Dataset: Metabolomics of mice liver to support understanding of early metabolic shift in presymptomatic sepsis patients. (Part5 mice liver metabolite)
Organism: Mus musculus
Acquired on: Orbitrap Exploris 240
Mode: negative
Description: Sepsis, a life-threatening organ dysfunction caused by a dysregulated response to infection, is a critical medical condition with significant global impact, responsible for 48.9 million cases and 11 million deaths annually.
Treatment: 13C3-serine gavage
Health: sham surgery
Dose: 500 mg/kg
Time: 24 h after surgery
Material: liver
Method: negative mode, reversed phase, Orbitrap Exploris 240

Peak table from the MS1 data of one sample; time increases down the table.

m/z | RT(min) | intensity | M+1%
247.963 | 1.32 | 2.0e5 | -
239.931 | 1.32 | 1.4e5 | -
255.822 | 1.32 | 1.3e5 | -
244.142 | 1.32 | 1.1e5 | -
277.905 | 1.32 | 9.5e4 | -
293.968 | 1.32 | 8.1e4 | -
271.915 | 1.32 | 7.9e4 | -
296.917 | 1.32 | 5.8e4 | -
265.015 | 1.32 | 4.8e4 | -
242.079 | 1.32 | 4.4e4 | -
123.902 | 1.32 | 4.3e4 | -
219.009 | 1.32 | 4.2e4 | -
285.936 | 1.32 | 4.1e4 | -
177.913 | 1.32 | 4.1e4 | -
283.939 | 1.33 | 1.7e5 | -
308.971 | 1.33 | 1.6e5 | 11
346.944 | 1.33 | 7.9e4 | -
177.041 | 1.33 | 5.1e4 | -
247.986 | 1.33 | 4.1e4 | -
283.078 | 1.34 | 2.7e5 | -
345.864 | 1.34 | 2.3e5 | -
347.861 | 1.34 | 1.9e5 | -
274.919 | 1.34 | 1.6e5 | -
220.083 | 1.34 | 1.5e5 | 11
233.078 | 1.34 | 1.3e5 | -
175.072 | 1.34 | 1.2e5 | -
423.963 | 1.34 | 1.0e5 | -
216.099 | 1.34 | 1.0e5 | -
284.947 | 1.34 | 1.0e5 | -
344.948 | 1.34 | 1.0e5 | -
319.000 | 1.34 | 9.9e4 | -
313.881 | 1.34 | 9.3e4 | -
145.062 | 1.34 | 8.0e4 | -
254.986 | 1.34 | 7.8e4 | -
369.898 | 1.34 | 6.2e4 | -
307.892 | 1.34 | 5.7e4 | -
266.088 | 1.34 | 5.6e4 | -
459.024 | 1.34 | 5.1e4 | -
453.974 | 1.34 | 4.5e4 | -
332.894 | 1.34 | 4.1e4 | -
290.172 | 1.34 | 4.1e4 | -
382.921 | 1.34 | 4.0e4 | -
365.086 | 1.34 | 3.9e4 | -
387.986 | 1.34 | 3.9e4 | -
354.977 | 1.34 | 3.7e4 | -
368.059 | 1.35 | 1.4e5 | -
110.976 | 1.35 | 1.1e5 | -
152.002 | 1.35 | 8.9e4 | -
114.031 | 1.36 | 6.9e4 | -
254.935 | 1.36 | 5.1e4 | -
189.957 | 1.37 | 2.1e5 | -
300.040 | 1.37 | 1.6e5 | -
225.934 | 1.37 | 1.2e5 | -
181.925 | 1.37 | 1.2e5 | -
187.861 | 1.37 | 9.1e4 | -
235.963 | 1.37 | 6.9e4 | -
219.899 | 1.37 | 6.5e4 | -
207.009 | 1.37 | 4.9e4 | -
256.933 | 1.37 | 4.2e4 | -
227.931 | 1.37 | 3.9e4 | -
238.912 | 1.37 | 3.8e4 | -
189.088 | 1.38 | 2.6e5 | -
152.120 | 1.38 | 2.1e5 | -
126.881 | 1.38 | 2.0e5 | -
180.973 | 1.38 | 1.3e5 | -
128.878 | 1.38 | 1.3e5 | -
183.848 | 1.38 | 1.1e5 | -
134.988 | 1.38 | 9.7e4 | -
172.868 | 1.38 | 9.0e4 | -
166.029 | 1.38 | 8.0e4 | -
185.845 | 1.38 | 6.4e4 | -
273.121 | 1.38 | 4.4e4 | -
146.082 | 1.39 | 2.0e5 | -
136.910 | 1.39 | 1.5e5 | -
170.871 | 1.39 | 1.4e5 | -
256.955 | 1.39 | 8.9e4 | -
349.868 | 1.39 | 7.4e4 | 20
558.065 | 1.39 | 7.4e4 | -
246.110 | 1.39 | 4.7e4 | -
238.859 | 1.39 | 4.3e4 | -
210.884 | 1.39 | 4.0e4 | -
138.907 | 1.39 | 3.7e4 | -
182.897 | 1.39 | 3.6e4 | -
219.846 | 1.41 | 2.0e5 | -
261.073 | 1.41 | 1.8e5 | -
200.933 | 1.41 | 3.8e4 | -
161.850 | 1.42 | 1.5e5 | -
219.863 | 1.42 | 1.3e5 | -
221.843 | 1.42 | 1.2e5 | -
123.878 | 1.42 | 5.5e4 | -
301.905 | 1.42 | 4.9e4 | -
165.844 | 1.42 | 4.7e4 | -
311.934 | 1.42 | 3.7e4 | -
233.078 | 1.43 | 9.9e4 | -
343.995 | 1.43 | 9.1e4 | -
123.902 | 1.43 | 9.1e4 | -
153.913 | 1.43 | 8.2e4 | -
141.912 | 1.43 | 4.8e4 | -
265.890 | 1.43 | 4.2e4 | -
265.851 | 1.43 | 4.1e4 | -
465.974 | 1.44 | 2.3e5 | 26
476.003 | 1.44 | 1.4e5 | 20
501.951 | 1.44 | 5.7e4 | -
503.948 | 1.44 | 5.5e4 | -
302.147 | 1.44 | 5.4e4 | -
429.997 | 1.44 | 5.1e4 | -
404.105 | 1.45 | 2.1e5 | -
161.045 | 1.45 | 1.8e5 | 12
379.082 | 1.45 | 1.1e5 | -
486.032 | 1.45 | 1.1e5 | 26
203.067 | 1.45 | 6.7e4 | -
440.026 | 1.45 | 6.2e4 | -
441.033 | 1.45 | 5.9e4 | -
417.917 | 1.47 | 1.9e5 | -
259.986 | 1.47 | 1.7e5 | -
159.077 | 1.47 | 1.4e5 | -
160.061 | 1.47 | 1.4e5 | -
267.994 | 1.47 | 1.2e5 | -
283.078 | 1.47 | 1.0e5 | -
249.957 | 1.47 | 9.3e4 | -
308.971 | 1.47 | 8.3e4 | 19
293.971 | 1.47 | 3.8e4 | -
266.088 | 1.47 | 3.8e4 | -
102.949 | 1.48 | 2.5e5 | -
143.884 | 1.49 | 4.8e4 | -
344.947 | 1.50 | 2.6e5 | 13
237.934 | 1.50 | 2.4e5 | 7
275.907 | 1.50 | 2.3e5 | -
354.976 | 1.50 | 1.9e5 | 12
247.962 | 1.50 | 1.7e5 | -
319.000 | 1.50 | 9.9e4 | -
365.005 | 1.50 | 8.8e4 | -
511.793 | 1.50 | 7.5e4 | -
220.083 | 1.50 | 6.9e4 | -
119.035 | 1.50 | 6.5e4 | -
380.924 | 1.50 | 4.9e4 | -
382.921 | 1.50 | 4.1e4 | -
229.874 | 1.51 | 1.4e5 | -
187.874 | 1.51 | 1.2e5 | -
209.834 | 1.51 | 1.2e5 | -
239.903 | 1.51 | 7.9e4 | -
228.846 | 1.51 | 6.6e4 | -
178.880 | 1.51 | 5.8e4 | -
231.871 | 1.51 | 5.3e4 | -
169.907 | 1.51 | 4.0e4 | -
230.843 | 1.51 | 3.9e4 | -
163.847 | 1.53 | 1.7e5 | -
287.926 | 1.53 | 1.5e5 | -
199.899 | 1.53 | 1.3e5 | -
238.875 | 1.53 | 1.1e5 | -
129.867 | 1.53 | 1.0e5 | -
189.870 | 1.53 | 9.9e4 | -
297.955 | 1.53 | 9.8e4 | -
148.879 | 1.53 | 7.6e4 | -
248.904 | 1.53 | 7.3e4 | -
271.895 | 1.53 | 7.0e4 | -
213.873 | 1.53 | 7.0e4 | -
465.787 | 1.53 | 6.7e4 | -
265.890 | 1.53 | 6.1e4 | -
133.907 | 1.53 | 6.1e4 | -
293.885 | 1.53 | 5.9e4 | -
281.924 | 1.53 | 5.7e4 | -
220.909 | 1.53 | 5.6e4 | -
283.856 | 1.53 | 4.4e4 | -
291.952 | 1.53 | 4.3e4 | -
210.879 | 1.53 | 4.2e4 | -
275.918 | 1.53 | 4.2e4 | -
252.916 | 1.53 | 4.1e4 | -
91.912 | 1.53 | 4.1e4 | -
463.793 | 1.53 | 4.0e4 | 23
158.908 | 1.53 | 3.8e4 | -
103.920 | 1.53 | 3.8e4 | -
173.926 | 1.54 | 2.4e5 | -
101.941 | 1.54 | 2.3e5 | -
85.947 | 1.54 | 2.0e5 | -
88.040 | 1.54 | 2.0e5 | -
119.908 | 1.54 | 1.3e5 | -
143.935 | 1.54 | 1.2e5 | -
99.926 | 1.54 | 1.1e5 | -
158.939 | 1.54 | 8.4e4 | -
154.947 | 1.54 | 8.2e4 | -
130.937 | 1.54 | 6.3e4 | -
352.854 | 1.54 | 6.2e4 | -
315.864 | 1.54 | 5.2e4 | -
114.949 | 1.54 | 4.9e4 | -
202.929 | 1.54 | 4.4e4 | -
117.929 | 1.54 | 4.4e4 | -
171.947 | 1.54 | 4.1e4 | -
160.893 | 1.54 | 4.0e4 | -
146.931 | 1.54 | 3.8e4 | -
170.941 | 1.55 | 1.5e5 | -
191.020 | 1.55 | 1.1e5 | -
299.098 | 1.55 | 8.8e4 | -
208.986 | 1.55 | 8.0e4 | -
304.115 | 1.55 | 7.5e4 | -
129.019 | 1.55 | 7.4e4 | -
111.009 | 1.55 | 7.2e4 | -
185.947 | 1.55 | 6.4e4 | -
142.999 | 1.55 | 6.3e4 | -
112.988 | 1.55 | 6.2e4 | -
